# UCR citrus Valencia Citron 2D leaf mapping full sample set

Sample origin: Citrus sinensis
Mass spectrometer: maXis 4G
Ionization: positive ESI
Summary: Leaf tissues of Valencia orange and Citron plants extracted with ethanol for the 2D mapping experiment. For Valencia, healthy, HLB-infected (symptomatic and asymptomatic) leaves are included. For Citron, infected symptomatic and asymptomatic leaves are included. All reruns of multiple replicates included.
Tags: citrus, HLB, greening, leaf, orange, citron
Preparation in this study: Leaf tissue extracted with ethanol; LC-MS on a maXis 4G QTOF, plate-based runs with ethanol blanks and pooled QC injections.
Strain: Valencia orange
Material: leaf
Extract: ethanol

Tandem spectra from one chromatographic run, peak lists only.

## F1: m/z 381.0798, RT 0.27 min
(381.0797, 1.000)
(379.1367, 0.129)
(219.0229, 0.029)
(221.1261, 0.026)
(203.0509, 0.020)
(379.1796, 0.019)
(176.0721, 0.017)
(190.0376, 0.017)
(365.4176, 0.013)
(116.0706, 0.012)

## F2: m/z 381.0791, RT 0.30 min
(381.0807, 1.000)
(116.0699, 0.174)
(379.1387, 0.074)
(203.0520, 0.064)
(148.0510, 0.029)
(174.9690, 0.029)
(194.0188, 0.024)
(264.1110, 0.023)
(253.0040, 0.023)
(265.0153, 0.022)

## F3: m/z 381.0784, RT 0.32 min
(381.0779, 1.000)
(116.0654, 0.127)
(116.0793, 0.113)
(379.1249, 0.064)
(221.1255, 0.059)
(321.0628, 0.053)
(335.1649, 0.043)
(188.0926, 0.042)
(203.0539, 0.039)
(335.0544, 0.039)

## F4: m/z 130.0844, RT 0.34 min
(130.0847, 1.000)
(84.0796, 0.168)
(84.0422, 0.108)
(111.0788, 0.086)

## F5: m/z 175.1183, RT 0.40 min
(175.1152, 1.000)
(158.0862, 0.155)
(129.0162, 0.152)
(139.0010, 0.128)
(101.0238, 0.115)
(145.0236, 0.112)
(157.0322, 0.091)
(116.0689, 0.085)
(145.0505, 0.082)
(134.0375, 0.076)

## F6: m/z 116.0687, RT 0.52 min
(116.0691, 1.000)
(75.0244, 0.148)
(93.0367, 0.131)
(97.0633, 0.043)

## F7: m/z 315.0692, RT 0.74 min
(105.0327, 1.000)
(140.0409, 0.130)
(255.1240, 0.108)
(123.0459, 0.105)
(233.0253, 0.101)
(315.0702, 0.101)
(147.0265, 0.072)
(84.9817, 0.069)
(106.0339, 0.069)
(248.9019, 0.069)

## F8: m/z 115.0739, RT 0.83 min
(115.0730, 1.000)
(97.0618, 0.531)
(90.9455, 0.064)
(102.9415, 0.051)

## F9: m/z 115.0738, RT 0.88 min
(115.0735, 1.000)
(97.0627, 0.607)
(75.0265, 0.054)
(74.9350, 0.028)

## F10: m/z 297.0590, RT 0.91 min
(105.0324, 1.000)
(252.0078, 0.183)
(106.0328, 0.143)
(190.0428, 0.143)
(81.0315, 0.130)
(157.0169, 0.130)
(192.0275, 0.130)
(197.1253, 0.130)
(280.0547, 0.125)
(142.0890, 0.121)

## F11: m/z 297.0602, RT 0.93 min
(105.0318, 1.000)
(177.0352, 0.121)
(177.0556, 0.115)
(253.0178, 0.105)
(284.9262, 0.105)
(149.0446, 0.102)
(239.0191, 0.102)
(135.1046, 0.089)
(245.0841, 0.089)
(118.9205, 0.085)

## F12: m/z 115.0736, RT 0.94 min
(115.0737, 1.000)
(97.0635, 0.654)
(86.0550, 0.052)

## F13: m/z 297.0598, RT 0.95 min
(105.0314, 1.000)
(177.0467, 0.190)
(149.0616, 0.149)
(167.0106, 0.137)
(277.0721, 0.137)
(181.0800, 0.133)
(289.1081, 0.117)
(291.0055, 0.117)
(161.0046, 0.113)
(201.1274, 0.109)

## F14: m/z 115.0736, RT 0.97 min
(115.0731, 1.000)
(97.0638, 0.594)
(90.9470, 0.142)
(75.0288, 0.052)

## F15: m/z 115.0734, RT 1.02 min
(115.0745, 1.000)
(97.0632, 0.649)
(98.0685, 0.060)
(90.9453, 0.047)

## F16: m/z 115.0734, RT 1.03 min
(115.0754, 1.000)
(97.0634, 0.666)
(88.0697, 0.126)
(98.0655, 0.109)
(90.9526, 0.076)
(112.9897, 0.073)
(110.0285, 0.063)
(100.9442, 0.043)

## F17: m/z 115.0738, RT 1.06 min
(115.0739, 1.000)
(97.0649, 0.906)
(79.0523, 0.087)
(98.0614, 0.062)
(90.9459, 0.041)

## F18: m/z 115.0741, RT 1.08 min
(115.0739, 1.000)
(97.0624, 0.604)
(86.9914, 0.113)
(90.9467, 0.047)
(98.0661, 0.042)

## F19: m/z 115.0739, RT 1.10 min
(115.0730, 1.000)
(97.0623, 0.582)
(90.9453, 0.085)

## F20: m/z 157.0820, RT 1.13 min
(157.0810, 1.000)
(124.9960, 0.127)

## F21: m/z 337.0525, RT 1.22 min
(337.0531, 1.000)
(147.0401, 0.067)
(177.0528, 0.060)
(105.0325, 0.058)
(291.0764, 0.046)
(130.0840, 0.040)
(319.0376, 0.037)
(124.0420, 0.036)
(128.9634, 0.036)
(275.0648, 0.036)

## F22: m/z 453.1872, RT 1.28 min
(453.1841, 1.000)
(160.0744, 0.417)
(105.0377, 0.105)
(235.9669, 0.102)
(202.0802, 0.099)
(86.0445, 0.096)
(403.1590, 0.085)
(204.0671, 0.082)
(301.0447, 0.079)
(389.0484, 0.079)

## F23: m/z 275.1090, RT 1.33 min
(275.1084, 1.000)
(227.0952, 0.161)
(205.0348, 0.142)
(214.0978, 0.142)
(84.0851, 0.123)
(86.9985, 0.114)
(174.9839, 0.090)
(113.0405, 0.076)
(126.0144, 0.076)
(144.1021, 0.076)

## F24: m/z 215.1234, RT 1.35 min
(215.1218, 1.000)
(105.0325, 0.081)
(113.0564, 0.067)
(139.1059, 0.059)
(161.9896, 0.045)
(94.9834, 0.036)

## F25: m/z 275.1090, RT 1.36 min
(275.1080, 1.000)
(146.0207, 0.136)
(249.1014, 0.102)
(172.0967, 0.092)
(254.0669, 0.092)
(130.9951, 0.086)
(273.1641, 0.086)
(177.0545, 0.070)
(259.1009, 0.067)
(145.0253, 0.063)

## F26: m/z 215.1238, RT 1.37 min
(215.1243, 1.000)
(163.1625, 0.068)
(105.0313, 0.049)
(145.1017, 0.046)
(146.0339, 0.043)
(132.9578, 0.039)
(181.1231, 0.037)
(147.0443, 0.036)
(194.0327, 0.031)
(110.9528, 0.029)

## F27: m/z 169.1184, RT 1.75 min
(169.1177, 1.000)
(153.0867, 0.205)
(151.0739, 0.200)
(151.1069, 0.137)
(85.9612, 0.112)
(135.0819, 0.112)

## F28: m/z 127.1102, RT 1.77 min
(127.1108, 1.000)
(109.0992, 0.846)
(111.1138, 0.350)

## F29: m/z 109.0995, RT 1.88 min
(109.0996, 1.000)
(87.0017, 0.105)
(81.0608, 0.095)
(82.0496, 0.087)

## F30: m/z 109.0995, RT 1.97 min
(109.1003, 1.000)
(81.0695, 0.101)
(97.5127, 0.077)
(98.5126, 0.077)

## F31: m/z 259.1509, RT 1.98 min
(259.1511, 1.000)
(159.0014, 0.122)
(156.0498, 0.096)
(87.0272, 0.069)
(187.0956, 0.058)
(243.0912, 0.048)
(234.9445, 0.041)
(135.9709, 0.036)

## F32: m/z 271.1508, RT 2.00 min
(271.1492, 1.000)
(247.0817, 0.136)
(143.1081, 0.086)
(173.0991, 0.080)
(173.0750, 0.078)
(120.0763, 0.076)
(178.0986, 0.067)
(187.1205, 0.065)
(208.0837, 0.063)
(190.1155, 0.060)

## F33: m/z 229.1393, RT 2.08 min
(229.1379, 1.000)
(163.9429, 0.146)
(122.0693, 0.134)
(115.0739, 0.125)
(207.0528, 0.113)
(147.0256, 0.105)
(181.9491, 0.088)
(217.0757, 0.079)
(159.9736, 0.071)
(204.9707, 0.071)

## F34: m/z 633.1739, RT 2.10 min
(633.1760, 1.000)
(631.2452, 0.268)
(242.8742, 0.139)
(331.1159, 0.134)
(176.0376, 0.129)
(260.9659, 0.129)
(175.0721, 0.115)
(356.1753, 0.115)
(84.0802, 0.110)
(118.0790, 0.110)

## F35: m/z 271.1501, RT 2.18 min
(271.1507, 1.000)
(229.0708, 0.065)
(247.0857, 0.049)
(235.0442, 0.035)
(232.0553, 0.033)
(186.0311, 0.028)
(203.0405, 0.028)
(230.0573, 0.028)
(109.0496, 0.027)
(248.0887, 0.027)

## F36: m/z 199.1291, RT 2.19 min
(199.1310, 1.000)
(123.0809, 0.156)
(123.1171, 0.094)
(156.9628, 0.077)
(195.0577, 0.074)
(129.0204, 0.071)
(183.1357, 0.065)
(107.0899, 0.062)
(121.0933, 0.062)
(112.9896, 0.060)

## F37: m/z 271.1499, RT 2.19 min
(271.1497, 1.000)
(247.0818, 0.144)
(248.0865, 0.045)
(265.9437, 0.037)
(130.0827, 0.029)
(229.0729, 0.025)
(252.1938, 0.024)
(182.1052, 0.021)
(251.0846, 0.021)
(176.9844, 0.017)

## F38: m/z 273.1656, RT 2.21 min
(273.1655, 1.000)
(271.1503, 0.102)
(172.0457, 0.019)
(209.1084, 0.016)
(129.0404, 0.016)
(141.9568, 0.014)
(219.1382, 0.012)
(196.9770, 0.011)
(142.0779, 0.010)
(187.1106, 0.010)

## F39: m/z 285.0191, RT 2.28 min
(156.0096, 1.000)
(108.0408, 0.395)
(227.0638, 0.172)
(245.0544, 0.159)
(234.0133, 0.116)
(165.0722, 0.112)
(168.0630, 0.112)
(189.0525, 0.107)
(223.1273, 0.107)
(191.9588, 0.094)

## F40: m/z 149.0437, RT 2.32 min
(149.0452, 1.000)
(133.0122, 0.425)
(91.0551, 0.135)
(76.0156, 0.103)
(135.0742, 0.044)

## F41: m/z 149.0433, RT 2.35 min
(149.0423, 1.000)
(133.0096, 0.379)
(139.1794, 0.029)

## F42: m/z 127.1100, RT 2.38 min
(109.1006, 1.000)
(127.1088, 0.369)
(79.0181, 0.094)

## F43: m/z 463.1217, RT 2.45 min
(343.0808, 1.000)
(463.1282, 0.682)
(344.0919, 0.364)
(313.0675, 0.332)
(303.0776, 0.327)
(367.0867, 0.282)
(328.0519, 0.268)
(153.0188, 0.227)
(299.0556, 0.218)
(209.1168, 0.186)

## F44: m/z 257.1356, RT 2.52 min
(257.1324, 1.000)
(224.0551, 0.128)
(156.9591, 0.120)
(223.1284, 0.112)
(197.0497, 0.107)
(198.1560, 0.103)
(255.1441, 0.103)
(187.0771, 0.091)
(119.0361, 0.078)
(83.0397, 0.070)

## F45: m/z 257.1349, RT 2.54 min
(257.1352, 1.000)
(97.0303, 0.111)
(155.9673, 0.104)
(175.0978, 0.104)
(246.0748, 0.104)
(255.1116, 0.104)
(83.0837, 0.093)
(167.1044, 0.093)
(239.1108, 0.093)
(123.0799, 0.090)

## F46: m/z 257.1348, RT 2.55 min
(257.1380, 1.000)
(196.0449, 0.133)
(240.1612, 0.110)
(244.9890, 0.099)
(222.8831, 0.087)
(224.0637, 0.084)
(149.0971, 0.080)
(255.1306, 0.080)
(170.9202, 0.072)

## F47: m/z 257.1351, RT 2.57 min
(257.1365, 1.000)
(195.1942, 0.170)
(167.1117, 0.146)
(247.0746, 0.141)
(253.0385, 0.121)
(136.1181, 0.092)
(177.1103, 0.092)
(159.1128, 0.087)
(220.0585, 0.083)

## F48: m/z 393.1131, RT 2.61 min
(393.1158, 1.000)
(308.1361, 0.180)
(349.1316, 0.117)
(126.0525, 0.107)
(252.0832, 0.102)
(270.8806, 0.102)
(180.0632, 0.097)
(271.0047, 0.097)
(353.1230, 0.097)
(391.2350, 0.097)

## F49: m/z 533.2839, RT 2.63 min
(533.2820, 1.000)
(188.0671, 0.143)
(145.0232, 0.140)
(109.0254, 0.121)
(253.0887, 0.118)
(147.0446, 0.115)
(341.0250, 0.115)
(376.0992, 0.109)
(433.1497, 0.102)
(121.1028, 0.099)

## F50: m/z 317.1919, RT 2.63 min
(317.1942, 1.000)
(149.0587, 0.214)
(285.0424, 0.172)
(105.0269, 0.146)
(144.9562, 0.116)
(203.0085, 0.109)
(228.0684, 0.090)
(249.1004, 0.090)
(188.0864, 0.079)
(181.0690, 0.071)

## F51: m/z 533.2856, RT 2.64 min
(533.2878, 1.000)
(160.0725, 0.324)
(207.0642, 0.237)
(161.0772, 0.133)
(484.5062, 0.112)
(177.0524, 0.104)
(196.0723, 0.104)
(385.1418, 0.101)
(117.0574, 0.097)
(162.0755, 0.097)

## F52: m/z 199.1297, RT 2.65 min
(199.1316, 1.000)
(181.1183, 0.273)
(109.1060, 0.154)
(127.0814, 0.120)
(128.9467, 0.085)
(143.0754, 0.056)

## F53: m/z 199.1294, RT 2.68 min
(199.1270, 1.000)
(141.0919, 0.134)
(123.0795, 0.083)
(145.1010, 0.083)
(135.1167, 0.080)
(182.1301, 0.077)
(139.1115, 0.073)

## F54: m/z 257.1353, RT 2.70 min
(257.1329, 1.000)
(255.1208, 0.101)
(208.1550, 0.086)
(134.0890, 0.072)
(178.0427, 0.063)
(179.0332, 0.063)
(174.9678, 0.055)
(202.0998, 0.049)
(142.9990, 0.037)
(255.1549, 0.032)

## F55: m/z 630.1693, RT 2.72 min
(303.0845, 1.000)
(476.1122, 0.296)
(465.1428, 0.215)
(483.1117, 0.213)
(153.0174, 0.208)
(177.0545, 0.162)
(477.1198, 0.136)
(611.2116, 0.113)
(431.1282, 0.095)
(377.0565, 0.093)

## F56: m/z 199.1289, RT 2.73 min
(199.1288, 1.000)
(107.0837, 0.210)
(181.1141, 0.119)
(169.1204, 0.115)
(116.0434, 0.095)
(124.0794, 0.091)
(153.1203, 0.082)
(137.1312, 0.078)
(141.0889, 0.078)
(174.9650, 0.078)

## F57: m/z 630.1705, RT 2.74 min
(303.0849, 1.000)
(153.0182, 0.456)
(177.0553, 0.247)
(301.0701, 0.200)
(345.0933, 0.192)
(630.1712, 0.186)
(476.1137, 0.171)
(304.0902, 0.169)
(359.0427, 0.163)
(465.1525, 0.151)

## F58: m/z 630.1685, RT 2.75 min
(303.0834, 1.000)
(476.1146, 0.257)
(304.0885, 0.208)
(359.0432, 0.197)
(177.0494, 0.176)
(129.0527, 0.159)
(395.0656, 0.129)
(483.1102, 0.129)
(331.0990, 0.127)
(344.0301, 0.124)

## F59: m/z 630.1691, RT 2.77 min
(303.0831, 1.000)
(153.0153, 0.516)
(476.1113, 0.434)
(304.0877, 0.371)
(449.1443, 0.265)
(177.0559, 0.227)
(630.1761, 0.227)
(331.0953, 0.214)
(377.0465, 0.188)
(85.0263, 0.159)

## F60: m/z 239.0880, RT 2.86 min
(239.0860, 1.000)
(145.1210, 0.098)
(223.1352, 0.049)
(144.9265, 0.040)
(221.1173, 0.037)
(135.9126, 0.034)

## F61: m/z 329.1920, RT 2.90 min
(329.1926, 1.000)
(327.1762, 0.160)
(147.0033, 0.032)
(165.0919, 0.029)
(153.0913, 0.028)
(312.0689, 0.028)
(205.0938, 0.017)
(317.1234, 0.017)

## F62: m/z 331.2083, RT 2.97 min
(331.2084, 1.000)
(329.1926, 0.186)

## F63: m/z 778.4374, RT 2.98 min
(778.4394, 1.000)
(734.4390, 0.065)
(309.1906, 0.056)
(690.3577, 0.055)
(577.3001, 0.046)
(468.2568, 0.045)
(761.4195, 0.045)
(430.0957, 0.044)
(648.3263, 0.044)
(733.4131, 0.044)

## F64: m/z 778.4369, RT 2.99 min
(778.4323, 1.000)
(334.1854, 0.245)
(195.1075, 0.162)
(751.4528, 0.152)
(592.3597, 0.142)
(182.1063, 0.129)
(317.0681, 0.126)
(306.1888, 0.119)
(237.1361, 0.113)
(384.0886, 0.106)

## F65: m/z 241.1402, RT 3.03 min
(241.1416, 1.000)
(225.1516, 0.060)
(168.0700, 0.050)
(204.0008, 0.050)
(173.9811, 0.039)
(211.0221, 0.035)
(141.9543, 0.025)

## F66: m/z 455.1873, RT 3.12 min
(369.1514, 1.000)
(455.1877, 0.693)
(313.1498, 0.161)
(371.1640, 0.131)
(332.0708, 0.127)
(273.1291, 0.120)
(122.1028, 0.116)
(308.9240, 0.101)
(317.1865, 0.101)
(293.1277, 0.094)

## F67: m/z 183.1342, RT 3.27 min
(183.1343, 1.000)
(159.9653, 0.110)
(121.0994, 0.078)
(124.9556, 0.059)
(153.0276, 0.059)
(108.9012, 0.057)
(165.0707, 0.055)
(107.0830, 0.053)
(97.9693, 0.051)
(139.1092, 0.051)

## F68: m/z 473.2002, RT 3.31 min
(473.1975, 1.000)
(177.0555, 0.167)
(277.0848, 0.103)
(158.9925, 0.100)
(89.0579, 0.091)
(179.1059, 0.091)
(231.0420, 0.091)
(286.0718, 0.085)
(133.0900, 0.082)
(284.1754, 0.073)

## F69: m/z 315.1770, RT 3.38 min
(315.1776, 1.000)
(105.0313, 0.070)
(177.0511, 0.070)
(149.0563, 0.060)
(282.0515, 0.058)
(99.0423, 0.053)
(165.0556, 0.049)
(150.0597, 0.048)
(136.0782, 0.037)
(164.0786, 0.037)

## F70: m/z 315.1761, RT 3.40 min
(315.1801, 1.000)
(313.1628, 0.123)
(270.0852, 0.052)
(189.0533, 0.049)
(302.0312, 0.047)
(195.1359, 0.045)
(256.1633, 0.045)
(105.0314, 0.043)
(293.0877, 0.043)
(149.0554, 0.042)

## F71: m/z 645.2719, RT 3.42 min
(645.2688, 1.000)
(287.1915, 0.190)
(483.2190, 0.159)
(201.1593, 0.142)
(199.1097, 0.138)
(303.1325, 0.134)
(448.7634, 0.129)
(83.0501, 0.125)
(168.1081, 0.125)
(195.0542, 0.125)

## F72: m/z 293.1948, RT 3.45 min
(101.0565, 1.000)
(177.0551, 0.209)
(123.0763, 0.188)
(271.1500, 0.125)
(156.1046, 0.119)
(287.0845, 0.119)
(207.0667, 0.107)
(275.1583, 0.107)
(291.0976, 0.107)
(117.0350, 0.102)

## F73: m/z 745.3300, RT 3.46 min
(745.3271, 1.000)
(560.2554, 0.234)
(577.2413, 0.221)
(717.3511, 0.186)
(177.0602, 0.177)
(316.1283, 0.159)
(167.1233, 0.150)
(333.1499, 0.146)
(419.2007, 0.146)
(174.0503, 0.142)

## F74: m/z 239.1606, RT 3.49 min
(239.1607, 1.000)
(113.0934, 0.110)
(210.1026, 0.107)
(223.0628, 0.104)
(140.9992, 0.093)
(105.0644, 0.088)
(211.1043, 0.088)
(233.1559, 0.082)
(123.1169, 0.080)
(161.0158, 0.080)

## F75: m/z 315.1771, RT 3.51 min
(315.1768, 1.000)
(313.1640, 0.276)
(313.1974, 0.114)
(177.0538, 0.053)
(105.0296, 0.039)
(123.1204, 0.028)
(281.9937, 0.028)
(227.7709, 0.027)
(230.1030, 0.027)
(173.0550, 0.025)

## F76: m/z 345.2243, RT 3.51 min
(345.2223, 1.000)
(343.2006, 0.186)
(257.0792, 0.143)
(300.1470, 0.113)
(297.0533, 0.104)
(343.1352, 0.104)
(163.1408, 0.100)
(317.1259, 0.091)
(169.0577, 0.082)
(229.1188, 0.078)

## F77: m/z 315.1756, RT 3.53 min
(315.1758, 1.000)
(313.1638, 0.743)
(177.0505, 0.096)
(105.0328, 0.086)
(149.0595, 0.071)
(202.1089, 0.065)
(255.1592, 0.054)
(193.1539, 0.053)
(143.0616, 0.049)
(245.1473, 0.049)

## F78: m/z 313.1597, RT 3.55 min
(313.1621, 1.000)
(311.1903, 0.091)
(99.0463, 0.088)
(149.0511, 0.088)
(185.1297, 0.085)
(191.0712, 0.081)
(215.0540, 0.072)
(213.1057, 0.059)
(207.9781, 0.052)

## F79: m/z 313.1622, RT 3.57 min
(313.1589, 1.000)
(311.1861, 0.127)
(177.0521, 0.076)
(231.1401, 0.069)
(237.0064, 0.069)
(105.0291, 0.067)
(289.0103, 0.058)
(118.0365, 0.048)
(185.1322, 0.041)
(131.0016, 0.037)

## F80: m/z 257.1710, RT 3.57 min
(257.1691, 1.000)
(201.1011, 0.095)
(221.0688, 0.075)
(187.1588, 0.071)
(123.1076, 0.067)
(163.0311, 0.067)
(181.1333, 0.047)

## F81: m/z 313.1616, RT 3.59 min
(313.1612, 1.000)
(197.1375, 0.115)
(274.1661, 0.106)
(218.9813, 0.087)
(91.0544, 0.078)
(134.0326, 0.078)
(161.0081, 0.078)
(219.0638, 0.073)
(145.0930, 0.067)
(149.0574, 0.061)

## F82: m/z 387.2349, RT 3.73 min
(387.2352, 1.000)
(368.2758, 0.021)
(385.2208, 0.021)
(177.0537, 0.012)
(349.2356, 0.012)
(255.1608, 0.011)
(303.1434, 0.010)
(354.0973, 0.010)
(149.0632, 0.009)
(369.2706, 0.009)

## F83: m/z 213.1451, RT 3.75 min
(213.1457, 1.000)
(178.1682, 0.040)

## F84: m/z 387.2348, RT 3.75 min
(387.2356, 1.000)
(159.1172, 0.014)
(183.0908, 0.014)
(269.1297, 0.013)
(123.0783, 0.012)
(341.1176, 0.012)
(305.1453, 0.011)
(255.0842, 0.011)
(383.9375, 0.010)
(166.1266, 0.010)

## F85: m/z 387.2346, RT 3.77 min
(387.2346, 1.000)
(213.1506, 0.037)
(177.0527, 0.032)
(244.1014, 0.022)
(252.1671, 0.022)
(156.0338, 0.020)
(275.1939, 0.020)
(367.2473, 0.020)
(221.1176, 0.019)
(350.2371, 0.019)

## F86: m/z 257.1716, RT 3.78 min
(257.1710, 1.000)
(255.1561, 0.130)
(247.1217, 0.020)
(176.0697, 0.018)
(135.0833, 0.018)
(241.1823, 0.016)
(152.0568, 0.015)
(235.0564, 0.015)
(210.1107, 0.015)
(175.1343, 0.014)

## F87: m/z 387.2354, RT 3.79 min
(387.2326, 1.000)
(282.0822, 0.063)
(261.0429, 0.058)
(258.1922, 0.054)
(79.0474, 0.048)
(287.1104, 0.048)
(229.1457, 0.046)
(149.0948, 0.045)
(167.0820, 0.045)
(145.0255, 0.039)

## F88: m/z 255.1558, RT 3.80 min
(255.1537, 1.000)
(250.9869, 0.068)
(185.9258, 0.066)
(208.1325, 0.061)
(210.1518, 0.061)
(139.0751, 0.055)
(135.0736, 0.049)
(86.9713, 0.047)
(173.0274, 0.038)

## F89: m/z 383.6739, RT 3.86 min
(383.6765, 1.000)
(374.6635, 0.087)
(213.1493, 0.081)
(368.6687, 0.078)
(265.1320, 0.057)
(342.3248, 0.056)
(304.1377, 0.054)
(375.0209, 0.054)
(270.0992, 0.052)
(229.0798, 0.049)

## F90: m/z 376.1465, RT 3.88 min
(376.1471, 1.000)
(130.0686, 0.081)
(338.1295, 0.054)
(181.0599, 0.052)
(172.0614, 0.050)
(317.0710, 0.050)
(356.1396, 0.050)
(133.0759, 0.048)
(365.1484, 0.048)
(372.0639, 0.048)

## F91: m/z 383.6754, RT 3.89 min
(383.6755, 1.000)
(374.6737, 0.105)
(368.6703, 0.078)
(375.1689, 0.046)
(259.0784, 0.045)
(312.1367, 0.045)
(314.1342, 0.039)
(325.1337, 0.039)
(131.0726, 0.035)
(205.0965, 0.035)

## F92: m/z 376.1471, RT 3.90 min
(376.1431, 1.000)
(130.0621, 0.365)
(325.1212, 0.083)
(362.1440, 0.066)
(365.1520, 0.066)
(155.0025, 0.064)
(296.0957, 0.064)
(322.1110, 0.062)
(229.0813, 0.060)
(171.0598, 0.058)

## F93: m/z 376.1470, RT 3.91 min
(376.1465, 1.000)
(130.0638, 0.254)
(170.0605, 0.075)
(345.0610, 0.068)
(374.1541, 0.058)
(136.9881, 0.055)
(330.0731, 0.049)
(245.9032, 0.045)
(278.0892, 0.045)
(214.0868, 0.042)

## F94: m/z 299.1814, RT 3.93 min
(299.1801, 1.000)
(166.0765, 0.054)
(149.0554, 0.052)
(250.0992, 0.052)
(297.1680, 0.042)
(265.1744, 0.040)
(189.1229, 0.038)
(161.1260, 0.036)
(286.0424, 0.036)
(297.2359, 0.036)

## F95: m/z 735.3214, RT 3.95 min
(735.3281, 1.000)
(732.2919, 0.214)
(376.1425, 0.201)
(707.3275, 0.135)
(373.1519, 0.097)
(527.2369, 0.083)
(533.1628, 0.079)
(619.7715, 0.077)
(560.2670, 0.070)
(652.8278, 0.070)

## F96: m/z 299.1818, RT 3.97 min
(299.1825, 1.000)
(187.1312, 0.036)
(297.1692, 0.034)
(247.0780, 0.033)
(286.0392, 0.033)
(267.1551, 0.031)
(105.0346, 0.027)
(263.1576, 0.025)
(186.0911, 0.024)
(256.1090, 0.024)

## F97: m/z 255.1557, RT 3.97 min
(255.1543, 1.000)
(178.1345, 0.081)
(214.9333, 0.077)
(233.0632, 0.072)
(199.0909, 0.050)

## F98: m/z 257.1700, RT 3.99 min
(257.1724, 1.000)
(173.0179, 0.103)
(198.0330, 0.078)
(227.9729, 0.064)
(255.1472, 0.064)
(185.1040, 0.060)
(223.1674, 0.057)
(107.0730, 0.053)
(240.1978, 0.043)

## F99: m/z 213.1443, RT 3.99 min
(213.1459, 1.000)
(135.1240, 0.068)

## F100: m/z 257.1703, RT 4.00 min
(257.1724, 1.000)
(255.1522, 0.143)
(183.0755, 0.125)
(204.1012, 0.125)
(240.1613, 0.125)
(243.1534, 0.116)
(226.0386, 0.113)
(241.1354, 0.110)
(156.0306, 0.104)
(189.0612, 0.095)
